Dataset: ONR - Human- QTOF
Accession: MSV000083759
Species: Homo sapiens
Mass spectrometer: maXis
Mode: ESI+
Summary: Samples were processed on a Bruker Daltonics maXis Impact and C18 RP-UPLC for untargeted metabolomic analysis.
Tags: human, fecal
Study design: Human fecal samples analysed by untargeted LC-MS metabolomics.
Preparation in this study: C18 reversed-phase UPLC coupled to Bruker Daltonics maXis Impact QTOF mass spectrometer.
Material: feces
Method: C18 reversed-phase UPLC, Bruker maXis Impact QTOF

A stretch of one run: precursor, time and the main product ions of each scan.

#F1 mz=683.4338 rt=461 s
mz,intensity
385.1852,4
681.4244,7
683.4350,100

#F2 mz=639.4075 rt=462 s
mz,intensity
321.2103,17
322.2137,4
339.2212,82
340.2252,14
341.2141,4
345.2378,2
357.2316,100
358.2360,20
359.2368,3
375.2420,37
376.2462,7
639.4089,9

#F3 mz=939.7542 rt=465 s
mz,intensity
339.2214,14
340.2242,3
345.2383,33
357.2322,29
358.2357,5
375.2425,13
376.2462,3
639.4872,100
640.4908,42
641.4933,9

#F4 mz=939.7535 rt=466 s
mz,intensity
339.2216,17
340.2250,4
345.2386,33
357.2320,35
358.2352,6
375.2426,16
376.2469,3
639.4870,100
640.4904,41
641.4930,9

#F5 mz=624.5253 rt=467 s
mz,intensity
323.2560,92
324.2596,17
325.2628,2
393.9701,3
455.9886,2
475.9927,2
477.9901,4
540.0057,12
558.0154,4
622.0284,100

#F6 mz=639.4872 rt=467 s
mz,intensity
321.2108,16
322.2123,5
339.2212,91
340.2244,17
341.2228,3
345.2372,3
357.2319,100
358.2342,20
359.2359,3
375.2430,39
376.2457,8
639.4853,25

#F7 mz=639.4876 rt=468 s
mz,intensity
321.2112,20
322.2175,4
339.2215,86
340.2250,18
341.2272,2
343.2204,3
345.2403,5
355.2116,3
357.2319,100
358.2368,24
375.2433,40
376.2438,7
639.4860,28

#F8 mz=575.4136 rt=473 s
mz,intensity
121.1034,1
215.1285,5
283.2694,3
343.2177,2
572.0396,2
575.4117,100

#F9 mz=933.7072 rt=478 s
mz,intensity
337.2061,7
343.2227,99
344.2263,2
355.2165,17
356.2190,3
373.2265,10
635.4558,100
636.4596,40
637.4614,9

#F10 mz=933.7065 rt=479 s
mz,intensity
337.2047,9
338.2102,2
343.2224,62
355.2166,17
356.2200,4
373.2273,15
374.2295,2
635.4554,100
636.4586,39
637.4622,9
639.4451,2

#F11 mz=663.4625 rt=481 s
mz,intensity
171.1045,3
337.2010,4
343.2212,26
344.2256,5
365.1258,2
379.1985,2
661.3913,3
663.4678,100

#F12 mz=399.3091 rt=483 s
mz,intensity
311.2967,5
343.2223,21
399.3076,100

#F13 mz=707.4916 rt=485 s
mz,intensity
171.1014,2
471.3476,2
705.4169,2
707.4919,100

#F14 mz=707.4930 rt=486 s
mz,intensity
471.3427,3
705.4348,3
707.4909,100

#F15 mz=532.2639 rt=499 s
mz,intensity
181.0850,11
375.1767,8
532.2648,100

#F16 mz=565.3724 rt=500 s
mz,intensity
282.2789,13
310.3089,6
359.1714,4
562.3677,7
565.3727,100

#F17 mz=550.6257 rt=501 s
mz,intensity
237.1121,4
261.1928,5
419.2551,4
453.2172,4
507.2994,6
508.3134,4
509.2794,26
510.2780,17
521.2549,7
547.3763,5
548.3588,21
548.8486,19
550.6284,100

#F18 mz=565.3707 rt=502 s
mz,intensity
282.2799,21
310.3116,15
311.3152,5
562.4178,8
565.3696,100

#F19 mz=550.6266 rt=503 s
mz,intensity
175.1497,4
203.1132,4
375.1676,4
509.2859,12
510.2885,9
548.3552,15
548.8505,11
550.6282,100

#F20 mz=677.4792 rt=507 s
mz,intensity
217.0847,4
675.3640,4
677.4780,100

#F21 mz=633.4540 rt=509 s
mz,intensity
90.9786,4
519.2555,5
631.3861,5
631.4482,6
633.4551,100

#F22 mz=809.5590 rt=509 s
mz,intensity
353.2597,6
806.4982,4
806.5522,4
809.5554,100

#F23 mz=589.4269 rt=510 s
mz,intensity
411.3596,8
519.2546,5
555.3947,3
586.3973,3
587.4076,3
587.5480,21
589.4285,100

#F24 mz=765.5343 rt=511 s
mz,intensity
307.2653,4
765.5331,100

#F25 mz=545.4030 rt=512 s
mz,intensity
349.1881,2
485.2556,2
545.4037,100

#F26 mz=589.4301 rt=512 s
mz,intensity
411.3732,9
519.2689,5
554.3724,3
558.0139,5
559.0101,4
587.5508,33
589.4286,100

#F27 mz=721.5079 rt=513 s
mz,intensity
307.2582,4
308.3069,3
718.4009,3
721.5087,100

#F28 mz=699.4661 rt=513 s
mz,intensity
264.9299,1
311.3038,2
699.4661,100

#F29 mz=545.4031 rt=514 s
mz,intensity
243.1681,4
543.3405,3
543.4027,4
545.4028,100

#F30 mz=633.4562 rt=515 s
mz,intensity
307.2661,12
569.3173,3
631.4050,3
631.4619,3
633.4556,100
